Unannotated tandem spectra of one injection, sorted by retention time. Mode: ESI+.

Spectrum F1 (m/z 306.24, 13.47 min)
[177.2093, 5] [246.1734, 7] [252.1400, 9] [260.0632, 9] [261.1609, 8] [262.0425, 5] [270.1116, 97] [278.2620, 7] [288.1072, 100] [288.9991, 31]

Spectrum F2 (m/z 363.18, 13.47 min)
[299.1855, 7] [303.1598, 6] [309.0747, 5] [317.0588, 19] [318.0934, 6] [319.1444, 5] [327.0841, 17] [344.2376, 12] [345.1343, 100] [346.1172, 6]

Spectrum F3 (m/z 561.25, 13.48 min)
[345.0527, 8] [415.2356, 17] [429.2707, 8] [433.2985, 34] [516.3743, 10] [524.2934, 6] [525.1149, 24] [542.1050, 22] [543.2234, 100] [544.2311, 25]

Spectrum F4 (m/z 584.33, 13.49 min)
[261.2492, 15] [305.1316, 26] [521.1302, 89] [539.1278, 29] [540.1415, 20] [548.0452, 14] [549.0511, 15] [566.1003, 100] [566.7220, 41] [567.2918, 26]

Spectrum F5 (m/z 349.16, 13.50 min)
[174.1023, 12] [175.0847, 17] [214.0991, 7] [215.1670, 17] [303.1237, 20] [305.1285, 7] [313.0546, 14] [330.2734, 7] [331.1301, 100] [332.2070, 7]

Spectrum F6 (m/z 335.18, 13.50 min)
[219.0453, 3] [257.0775, 3] [271.1402, 7] [275.0294, 7] [289.0445, 16] [290.1794, 5] [299.1053, 17] [307.2141, 4] [317.0592, 100] [317.8745, 5]

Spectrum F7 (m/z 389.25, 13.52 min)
[309.3158, 5] [325.2119, 5] [329.0989, 3] [331.2567, 11] [343.0871, 17] [343.9654, 3] [345.2738, 7] [346.0287, 3] [353.1083, 13] [371.1009, 100]

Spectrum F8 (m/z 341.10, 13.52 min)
[242.9865, 77] [253.0331, 13] [261.0337, 96] [277.0480, 18] [281.1090, 22] [295.1395, 35] [297.1599, 10] [305.1712, 19] [322.1396, 12] [322.9995, 100]

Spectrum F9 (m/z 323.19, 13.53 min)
[235.1068, 36] [259.2532, 4] [263.0562, 7] [269.1122, 5] [276.9772, 14] [278.9892, 6] [287.0864, 18] [295.1310, 7] [305.1073, 100] [306.0122, 5]

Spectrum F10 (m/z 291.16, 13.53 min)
[205.1070, 8] [229.1112, 6] [231.0434, 9] [235.1492, 5] [245.0251, 16] [247.0922, 6] [255.1031, 10] [263.1360, 10] [273.1170, 100] [274.0647, 12]

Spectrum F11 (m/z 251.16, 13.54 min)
[177.0037, 11] [187.1048, 4] [190.9830, 12] [205.0033, 10] [207.0064, 5] [209.0819, 6] [215.0381, 10] [223.1259, 6] [233.0667, 100] [233.9038, 4]

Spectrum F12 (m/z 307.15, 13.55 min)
[229.1097, 4] [245.0546, 4] [247.1559, 7] [261.0177, 14] [263.1249, 5] [271.0515, 14] [275.0867, 3] [288.1000, 7] [289.0323, 100] [289.9970, 6]

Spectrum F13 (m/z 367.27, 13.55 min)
[116.9227, 7] [174.9245, 15] [233.0266, 9] [251.1919, 6] [309.2328, 6] [321.1226, 13] [322.0103, 7] [331.1402, 18] [349.0526, 100] [349.9599, 24]

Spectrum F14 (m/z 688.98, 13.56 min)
[626.3453, 8] [629.2349, 8] [643.0958, 6] [644.2704, 10] [645.2103, 9] [652.1052, 7] [653.2550, 26] [670.2428, 83] [671.1192, 100] [672.3696, 7]

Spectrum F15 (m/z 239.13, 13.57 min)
[137.0260, 7] [152.9803, 6] [178.9701, 10] [180.9964, 6] [193.0424, 12] [197.0146, 17] [203.0040, 8] [211.0045, 9] [221.0313, 100] [222.0720, 5]

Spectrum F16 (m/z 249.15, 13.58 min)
[145.1664, 7] [185.0636, 8] [187.1606, 6] [189.0893, 15] [191.1804, 6] [193.0592, 5] [203.1156, 26] [213.0810, 7] [221.0708, 6] [231.0470, 100]

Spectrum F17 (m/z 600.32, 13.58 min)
[305.1236, 16] [323.1395, 11] [455.0726, 7] [536.1455, 7] [538.0558, 8] [556.2842, 18] [565.1925, 85] [582.1124, 75] [583.1411, 100] [590.8945, 8]

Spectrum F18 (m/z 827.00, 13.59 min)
[728.4254, 17] [773.1144, 17] [780.1354, 27] [783.2561, 14] [790.1209, 42] [791.3383, 31] [804.3224, 12] [808.2922, 78] [809.1434, 100] [817.6639, 24]

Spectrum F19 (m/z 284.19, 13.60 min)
[221.0504, 2] [238.1032, 4] [239.0028, 100] [240.1551, 2] [247.7528, 3] [252.0514, 2] [256.1222, 4] [266.0340, 33] [267.0244, 11] [284.1908, 7]

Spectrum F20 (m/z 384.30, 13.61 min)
[321.2169, 12] [339.1175, 21] [340.1921, 9] [341.0390, 5] [348.0599, 9] [349.0670, 16] [356.0945, 6] [366.0527, 64] [367.0813, 100] [384.3044, 5]

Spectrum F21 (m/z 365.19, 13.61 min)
[231.1899, 5] [301.1557, 8] [303.0563, 4] [305.0053, 7] [311.0024, 5] [319.0474, 18] [329.0230, 22] [346.1708, 10] [347.1059, 100] [348.0768, 5]

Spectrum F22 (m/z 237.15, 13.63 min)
[149.0406, 7] [159.0602, 36] [163.0962, 9] [177.0596, 25] [181.0365, 19] [191.0592, 13] [195.1723, 11] [201.0562, 8] [209.1751, 8] [219.0538, 100]

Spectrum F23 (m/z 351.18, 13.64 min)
[273.1651, 2] [277.2773, 3] [286.9948, 9] [289.2693, 5] [291.2531, 6] [305.0946, 11] [306.1161, 3] [315.1279, 14] [333.0104, 100] [334.0493, 7]

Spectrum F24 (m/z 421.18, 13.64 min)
[348.9955, 5] [357.1036, 7] [358.9710, 7] [375.1324, 17] [375.8707, 4] [377.1737, 10] [385.0489, 29] [402.3092, 5] [403.0644, 100] [404.1333, 9]

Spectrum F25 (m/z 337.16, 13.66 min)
[272.9991, 6] [276.1099, 5] [277.0999, 12] [291.0341, 12] [293.1327, 4] [294.1923, 7] [295.1471, 5] [301.1295, 16] [319.0740, 100] [320.0972, 5]

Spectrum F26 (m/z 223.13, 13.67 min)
[148.8914, 7] [158.9929, 4] [162.9435, 16] [165.0936, 8] [167.0625, 6] [176.9653, 29] [181.0797, 11] [187.0510, 5] [194.9952, 10] [205.0628, 100]

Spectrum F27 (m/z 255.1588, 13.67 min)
[130.0861, 3] [166.9946, 4] [195.0874, 7] [209.1379, 12] [211.0077, 4] [213.1304, 5] [219.0767, 17] [223.0541, 6] [227.1398, 8] [237.0796, 100]

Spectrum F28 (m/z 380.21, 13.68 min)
[119.0389, 12] [190.0876, 19] [234.0517, 25] [276.1790, 95] [334.1014, 15] [335.0864, 21] [338.1198, 58] [344.1068, 17] [362.0917, 100] [363.1045, 53]

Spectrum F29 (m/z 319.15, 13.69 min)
[245.1601, 4] [255.0487, 8] [259.1034, 4] [273.2224, 12] [274.1220, 5] [275.1896, 7] [277.0660, 5] [283.1775, 11] [291.1854, 5] [301.0374, 100]

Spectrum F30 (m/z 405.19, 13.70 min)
[323.2802, 4] [341.1297, 7] [343.1004, 5] [351.1792, 3] [359.1091, 12] [361.1567, 7] [369.0855, 15] [373.1086, 6] [387.1493, 100] [388.0979, 6]

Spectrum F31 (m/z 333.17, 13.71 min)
[255.0943, 3] [269.2576, 6] [273.1016, 8] [277.0031, 3] [287.0152, 17] [289.2095, 6] [297.0641, 13] [301.0612, 8] [305.1586, 4] [315.0679, 100]

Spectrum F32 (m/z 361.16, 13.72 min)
[297.1026, 7] [299.0931, 8] [301.0609, 8] [315.1103, 21] [317.0948, 9] [325.1374, 12] [333.1583, 5] [342.3314, 15] [343.1090, 100] [344.0903, 5]

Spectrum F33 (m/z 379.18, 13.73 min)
[315.1523, 9] [319.0054, 4] [333.0857, 16] [334.2656, 5] [335.1310, 4] [343.0575, 20] [351.1085, 4] [360.1627, 6] [361.0988, 100] [362.1606, 5]

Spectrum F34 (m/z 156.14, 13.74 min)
[73.8957, 100] [85.9992, 1] [95.9980, 2] [100.0201, 4] [110.0209, 4] [113.9574, 9] [127.9523, 2] [138.0171, 11]

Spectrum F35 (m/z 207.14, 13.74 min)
[122.9512, 26] [147.0519, 7] [149.0525, 10] [151.0343, 11] [161.1180, 14] [163.1072, 5] [165.0336, 18] [170.9921, 18] [179.0521, 7] [189.0482, 100]

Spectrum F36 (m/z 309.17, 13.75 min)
[235.2769, 3] [245.1607, 3] [249.0026, 8] [263.0571, 15] [265.1550, 3] [273.0545, 17] [281.0919, 6] [290.0265, 5] [291.0702, 100] [291.9745, 6]

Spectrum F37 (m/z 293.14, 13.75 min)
[229.1262, 6] [230.9930, 6] [233.2275, 8] [247.0562, 16] [251.0182, 5] [257.0877, 12] [265.1944, 9] [274.1491, 10] [275.0733, 100] [276.0694, 6]

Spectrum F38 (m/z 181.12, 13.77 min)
[105.0778, 4] [120.9791, 16] [122.9857, 19] [125.0071, 4] [135.1091, 8] [139.0294, 24] [145.1178, 6] [153.1242, 5] [163.0463, 100] [164.1400, 7]

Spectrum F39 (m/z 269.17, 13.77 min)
[197.0981, 6] [201.1414, 7] [207.0392, 4] [209.0759, 7] [223.0722, 14] [225.0908, 5] [227.1388, 8] [233.1148, 14] [241.0868, 14] [251.0444, 100]

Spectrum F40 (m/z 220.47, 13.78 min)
[163.0440, 8] [174.1390, 18] [174.9725, 16] [177.0889, 17] [178.0300, 25] [192.0567, 18] [193.1397, 16] [202.0797, 100] [203.0288, 83] [204.0963, 20]

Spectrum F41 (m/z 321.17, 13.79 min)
[247.0005, 4] [257.0857, 4] [259.2143, 3] [261.0728, 7] [263.0485, 3] [275.2065, 18] [277.2021, 6] [285.1382, 13] [293.1632, 3] [303.0875, 100]

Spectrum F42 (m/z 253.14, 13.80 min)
[124.9962, 9] [189.0459, 5] [193.1631, 6] [195.1208, 5] [197.0720, 6] [207.1233, 14] [217.0668, 12] [225.1881, 9] [235.0244, 100] [236.0888, 5]

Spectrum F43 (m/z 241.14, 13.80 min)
[113.0767, 5] [125.1225, 6] [164.9875, 5] [181.0819, 5] [185.0756, 4] [195.0613, 7] [197.0955, 6] [204.9790, 8] [213.0915, 11] [223.0939, 100]

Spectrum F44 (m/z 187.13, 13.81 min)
[124.9426, 3] [127.0373, 4] [131.0574, 4] [142.9837, 6] [145.0698, 11] [145.9694, 4] [151.0628, 5] [159.0003, 19] [169.0028, 100] [170.1020, 3]

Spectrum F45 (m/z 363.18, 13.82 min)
[230.0925, 14] [235.1147, 5] [299.1568, 7] [301.2188, 4] [317.1581, 16] [327.1234, 14] [335.0891, 5] [344.1403, 9] [345.0222, 100] [346.0994, 5]

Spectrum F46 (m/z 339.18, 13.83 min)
[203.0044, 5] [275.1473, 4] [277.2466, 4] [278.9733, 7] [292.9635, 14] [295.1184, 7] [297.0867, 4] [303.0944, 12] [321.0652, 100] [322.0149, 13]

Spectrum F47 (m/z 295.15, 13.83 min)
[120.0907, 8] [231.0896, 6] [235.2010, 10] [237.0707, 6] [249.0653, 16] [259.1137, 15] [263.0329, 5] [267.1735, 12] [276.3062, 7] [277.0638, 100]

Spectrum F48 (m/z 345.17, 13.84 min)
[281.1630, 6] [283.0529, 4] [285.0886, 9] [291.2630, 10] [299.2217, 16] [301.1362, 12] [309.1318, 11] [317.0655, 7] [327.0217, 100] [328.0547, 6]

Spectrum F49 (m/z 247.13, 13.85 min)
[177.0100, 8] [187.0491, 8] [189.0927, 62] [191.1318, 24] [201.0360, 14] [205.1117, 8] [210.9809, 5] [219.1687, 10] [229.0751, 100] [247.1335, 26]

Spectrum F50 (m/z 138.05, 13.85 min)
[69.0562, 16] [81.9971, 14] [94.0386, 35] [94.9080, 11] [95.8811, 100] [97.0006, 54] [111.1261, 15] [119.9484, 64] [121.0311, 56] [122.8783, 6]

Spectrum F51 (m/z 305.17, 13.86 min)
[231.0631, 5] [241.0546, 5] [245.1033, 6] [247.0699, 5] [259.0983, 17] [261.1597, 6] [269.1518, 16] [277.1559, 6] [287.1315, 100] [288.0856, 7]

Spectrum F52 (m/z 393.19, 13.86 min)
[329.0053, 6] [333.1122, 7] [339.0955, 7] [347.1265, 14] [348.0238, 5] [349.0577, 4] [357.0316, 19] [364.9797, 6] [375.0007, 100] [376.2488, 6]

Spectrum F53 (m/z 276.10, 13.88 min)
[204.1934, 9] [215.1013, 6] [216.0101, 12] [217.1579, 7] [230.1498, 40] [240.1170, 6] [244.1147, 8] [248.2330, 27] [258.0947, 100] [259.0029, 11]

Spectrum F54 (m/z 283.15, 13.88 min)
[211.0118, 5] [223.1603, 7] [225.1124, 6] [237.0617, 14] [241.1974, 5] [247.1653, 17] [251.1681, 4] [255.0193, 15] [265.1112, 100] [266.0553, 5]

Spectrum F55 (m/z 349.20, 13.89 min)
[271.0442, 5] [285.0328, 9] [287.1750, 5] [289.0592, 7] [303.0219, 17] [305.0843, 6] [313.1164, 21] [321.1496, 5] [331.1293, 100] [331.9847, 6]

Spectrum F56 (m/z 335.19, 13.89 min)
[245.1466, 3] [271.1124, 6] [273.0804, 3] [275.0441, 10] [277.1527, 3] [289.0524, 19] [299.1750, 17] [307.1987, 3] [317.1287, 100] [318.0455, 5]

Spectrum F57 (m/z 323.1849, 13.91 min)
[235.1279, 5] [249.1701, 4] [259.1283, 6] [263.0707, 5] [277.0359, 10] [279.1884, 3] [287.1449, 14] [295.1688, 3] [305.1447, 100] [306.0858, 4]

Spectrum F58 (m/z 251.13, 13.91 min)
[172.9981, 5] [176.9899, 6] [187.0953, 4] [191.0136, 9] [205.0679, 16] [207.0881, 5] [209.0184, 4] [215.1534, 8] [223.1062, 5] [233.0249, 100]

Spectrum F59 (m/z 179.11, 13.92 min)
[95.1097, 7] [108.8999, 3] [119.0179, 22] [120.9526, 5] [133.0097, 12] [136.9970, 100] [137.8692, 3] [151.1198, 9] [161.0382, 85] [162.0399, 4]

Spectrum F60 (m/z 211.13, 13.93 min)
[137.0242, 7] [149.1007, 6] [153.0490, 6] [164.9321, 13] [167.0613, 5] [169.0823, 13] [175.0147, 10] [182.8962, 8] [192.9487, 100] [196.0863, 6]

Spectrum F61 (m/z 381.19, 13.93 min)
[317.0993, 9] [319.1047, 5] [321.1142, 8] [335.0718, 17] [335.9682, 14] [337.1792, 8] [345.1357, 25] [353.1573, 6] [363.0340, 100] [364.2171, 8]

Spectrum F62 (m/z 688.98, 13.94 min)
[561.2953, 5] [616.6095, 8] [644.1859, 8] [645.0734, 7] [652.2830, 15] [653.2410, 39] [670.3052, 53] [671.1329, 100] [672.2657, 5] [679.6738, 7]

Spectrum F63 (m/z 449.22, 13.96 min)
[385.2631, 10] [389.1015, 5] [395.1810, 7] [403.1501, 16] [405.1116, 10] [413.1584, 21] [413.9469, 4] [430.2779, 10] [431.0605, 100] [432.2280, 12]

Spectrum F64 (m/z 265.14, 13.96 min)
[191.0851, 6] [200.9888, 8] [205.0453, 12] [208.9079, 5] [219.0939, 16] [222.9971, 6] [229.1414, 9] [237.0572, 11] [247.0644, 100] [248.1528, 5]

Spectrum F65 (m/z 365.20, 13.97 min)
[230.1561, 6] [231.0928, 9] [301.2384, 7] [305.1249, 7] [311.0341, 5] [319.1338, 13] [329.1247, 25] [337.1050, 6] [347.0097, 100] [348.0177, 12]

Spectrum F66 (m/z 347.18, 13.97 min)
[273.0226, 4] [283.1906, 6] [285.1734, 3] [287.1230, 6] [301.0331, 14] [302.9790, 4] [311.0363, 14] [319.1635, 4] [329.0952, 100] [330.0735, 4]

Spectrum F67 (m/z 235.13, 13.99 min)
[108.9345, 14] [133.0399, 8] [175.0815, 12] [176.9982, 11] [178.9885, 15] [189.0564, 65] [191.0588, 7] [193.0753, 7] [207.0855, 12] [217.0338, 100]

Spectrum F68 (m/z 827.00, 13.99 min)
[744.4113, 9] [782.3906, 11] [783.1241, 8] [790.1355, 9] [791.0156, 16] [802.1852, 18] [804.4155, 8] [808.2691, 100] [809.2448, 58] [811.8752, 10]

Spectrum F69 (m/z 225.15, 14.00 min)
[149.0561, 5] [163.0700, 4] [165.0255, 12] [179.0852, 13] [181.1071, 4] [183.0161, 11] [189.0108, 8] [193.1186, 5] [197.1967, 10] [207.0993, 100]

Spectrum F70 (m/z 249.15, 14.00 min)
[160.9565, 6] [174.9710, 7] [187.0908, 4] [189.0294, 15] [193.1469, 5] [203.1190, 26] [207.1721, 8] [213.0680, 5] [231.0384, 100] [232.0688, 4]

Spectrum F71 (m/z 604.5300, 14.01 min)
[460.4023, 7] [480.3040, 7] [542.3802, 8] [545.0824, 11] [560.0554, 16] [568.2540, 22] [569.0474, 31] [570.1309, 9] [586.1318, 100] [587.0160, 53]

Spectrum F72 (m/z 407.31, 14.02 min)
[345.1553, 8] [347.0773, 4] [361.0289, 12] [362.1177, 4] [363.2560, 8] [371.0600, 23] [379.1764, 4] [389.1041, 100] [389.9549, 16] [398.3932, 5]

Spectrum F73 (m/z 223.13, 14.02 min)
[135.0001, 5] [137.0083, 13] [159.0833, 5] [163.0015, 20] [165.0559, 9] [177.0457, 31] [181.0885, 7] [187.1272, 4] [195.0363, 11] [205.0204, 100]

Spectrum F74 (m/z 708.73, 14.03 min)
[644.8763, 7] [646.3900, 9] [647.2659, 15] [672.0001, 24] [672.8146, 8] [673.3414, 16] [690.0298, 100] [691.0753, 80] [691.7351, 8] [698.8080, 8]

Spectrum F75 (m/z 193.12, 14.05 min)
[108.9997, 3] [123.0818, 3] [133.1142, 7] [136.9201, 8] [147.0987, 8] [150.9416, 13] [157.1672, 9] [165.0121, 12] [174.9786, 100] [176.1094, 3]

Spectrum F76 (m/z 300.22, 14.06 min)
[156.0401, 6] [174.1373, 9] [226.1237, 40] [240.1366, 100] [241.1376, 4] [254.1149, 6] [255.1096, 6] [272.1500, 6] [282.0242, 32] [283.0073, 23]

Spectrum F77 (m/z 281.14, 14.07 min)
[217.1328, 6] [221.0797, 13] [235.0965, 20] [236.1171, 6] [237.2594, 7] [238.0780, 15] [245.1972, 13] [253.1190, 11] [263.0724, 100] [264.0921, 15]

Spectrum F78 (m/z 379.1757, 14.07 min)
[304.9943, 3] [315.0909, 12] [319.1159, 5] [333.1808, 13] [334.1065, 5] [335.0847, 5] [337.1889, 5] [343.1000, 14] [361.1194, 100] [362.2117, 7]

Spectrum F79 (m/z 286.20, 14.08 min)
[223.9762, 9] [226.1355, 98] [240.1495, 23] [241.0459, 26] [241.9506, 14] [244.1916, 10] [250.0780, 20] [258.2283, 9] [268.2000, 100] [269.0282, 56]

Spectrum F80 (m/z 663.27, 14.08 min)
[373.1291, 9] [510.3206, 13] [590.8279, 8] [613.1257, 23] [617.1106, 8] [627.2085, 28] [631.1984, 98] [644.3860, 15] [645.2065, 100] [653.7672, 9]

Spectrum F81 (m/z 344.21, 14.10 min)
[129.9765, 2] [147.9718, 5] [178.9553, 2] [212.1703, 3] [218.0160, 4] [284.1767, 100] [298.2074, 19] [299.0905, 3] [325.9825, 13] [327.0169, 6]

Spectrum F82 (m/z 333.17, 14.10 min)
[269.2448, 8] [271.2660, 6] [273.0718, 7] [287.1505, 13] [288.2570, 4] [289.1541, 6] [291.2289, 4] [297.0990, 17] [315.1128, 100] [316.0991, 5]

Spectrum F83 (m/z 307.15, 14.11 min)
[225.1184, 4] [243.1391, 7] [247.0841, 5] [260.9900, 17] [265.0552, 5] [271.0361, 12] [279.0705, 5] [288.0923, 8] [289.0709, 100] [290.0184, 4]

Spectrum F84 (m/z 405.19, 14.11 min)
[341.1341, 4] [345.1076, 3] [351.1343, 5] [359.1286, 13] [361.0452, 6] [369.1825, 14] [377.2427, 4] [386.2894, 3] [387.0401, 100] [388.1073, 8]

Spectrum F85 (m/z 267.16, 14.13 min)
[183.0701, 4] [207.1184, 6] [209.2118, 9] [221.1012, 15] [223.0725, 18] [224.9641, 5] [231.1625, 14] [235.0277, 4] [239.0685, 9] [249.0351, 100]

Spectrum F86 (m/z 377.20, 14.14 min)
[313.0765, 6] [315.0855, 4] [317.1381, 5] [331.0997, 12] [332.1455, 5] [333.2159, 5] [335.0355, 6] [341.1902, 15] [358.2985, 9] [359.0709, 100]

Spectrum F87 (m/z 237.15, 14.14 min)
[158.9312, 8] [163.0084, 6] [173.0379, 6] [177.0429, 17] [181.0004, 9] [191.0782, 30] [194.9869, 9] [201.1949, 6] [209.1726, 10] [219.0079, 100]

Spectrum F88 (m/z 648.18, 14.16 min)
[282.0790, 10] [502.2528, 100] [586.1407, 8] [603.3920, 9] [604.0897, 7] [612.3947, 12] [613.1695, 6] [629.2681, 19] [630.1393, 93] [638.6496, 7]

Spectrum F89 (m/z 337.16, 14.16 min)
[209.0363, 3] [273.1762, 5] [277.1011, 5] [279.0843, 3] [291.0265, 14] [292.1099, 4] [301.0935, 14] [305.1237, 3] [319.0261, 100] [320.0904, 8]

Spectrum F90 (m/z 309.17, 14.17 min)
[164.0592, 8] [245.1218, 4] [247.1760, 3] [249.0989, 4] [263.1459, 12] [273.0432, 14] [281.1571, 3] [290.1606, 6] [291.0060, 100] [292.0213, 3]

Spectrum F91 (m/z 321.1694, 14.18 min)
[215.1767, 4] [247.0581, 6] [257.0436, 8] [261.0737, 8] [275.1131, 18] [277.1808, 5] [279.1213, 5] [285.0896, 26] [293.2161, 5] [303.1118, 100]

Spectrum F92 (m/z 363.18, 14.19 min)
[285.2731, 4] [299.0929, 3] [301.0302, 15] [303.2124, 6] [317.0500, 13] [319.2111, 6] [327.0378, 16] [344.1712, 6] [345.1009, 100] [346.0059, 4]

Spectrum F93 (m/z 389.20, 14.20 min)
[325.1619, 7] [329.1768, 7] [335.0308, 5] [343.1149, 11] [344.1613, 5] [353.1291, 16] [357.2090, 14] [361.2254, 8] [371.1268, 100] [372.0671, 9]

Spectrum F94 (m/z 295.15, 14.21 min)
[220.9912, 6] [231.1588, 5] [235.0974, 12] [237.1223, 4] [249.1182, 14] [259.0791, 12] [262.9674, 4] [267.0934, 6] [276.1018, 6] [277.0058, 100]

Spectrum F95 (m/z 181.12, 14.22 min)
[119.0879, 4] [121.0304, 15] [122.9375, 8] [124.9914, 6] [135.0590, 11] [138.9646, 15] [145.0293, 7] [153.1111, 11] [162.9950, 100] [163.9598, 8]

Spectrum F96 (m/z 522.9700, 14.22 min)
[376.9424, 9] [395.0192, 10] [459.2864, 11] [461.1885, 8] [468.9834, 6] [477.1898, 12] [486.2010, 13] [487.1951, 26] [504.1455, 71] [505.0879, 100]

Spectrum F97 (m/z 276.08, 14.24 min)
[215.9597, 14] [220.0769, 10] [230.1327, 20] [233.1420, 7] [234.0889, 12] [240.0341, 11] [248.0660, 17] [257.2090, 22] [258.0863, 100] [259.1655, 9]

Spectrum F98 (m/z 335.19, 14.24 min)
[207.1086, 4] [247.1926, 4] [271.1626, 5] [275.1636, 3] [289.1046, 18] [291.0839, 5] [299.0754, 21] [307.1454, 4] [317.0723, 100] [317.9767, 6]

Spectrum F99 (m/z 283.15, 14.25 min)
[197.0947, 4] [203.0709, 4] [223.2140, 5] [237.1371, 11] [241.1503, 4] [247.0679, 14] [251.0780, 8] [255.2953, 5] [265.0846, 100] [266.1314, 4]

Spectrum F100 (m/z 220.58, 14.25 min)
[161.0590, 17] [174.0356, 12] [175.0518, 11] [177.0650, 9] [178.0930, 9] [179.0145, 18] [192.0284, 14] [193.0074, 13] [202.0305, 86] [202.9859, 100]

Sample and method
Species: Spheciospongia vesparium
Acquired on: 7T LTQ FT Ultra, Thermo Fisher Scientific
Study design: Dissolved organic matter in reef seawater was profiled to test how sponge metabolism changes its composition. Seawater entering (inhalant) and exiting (exhalent) two Caribbean sponge species was compared with off reef seawater.
Setting: near-shore hard bottom reef
Treatment: exhalent seawater
Material: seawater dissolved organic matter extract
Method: reverse phase LC, positive ESI, FT-ICR
Title: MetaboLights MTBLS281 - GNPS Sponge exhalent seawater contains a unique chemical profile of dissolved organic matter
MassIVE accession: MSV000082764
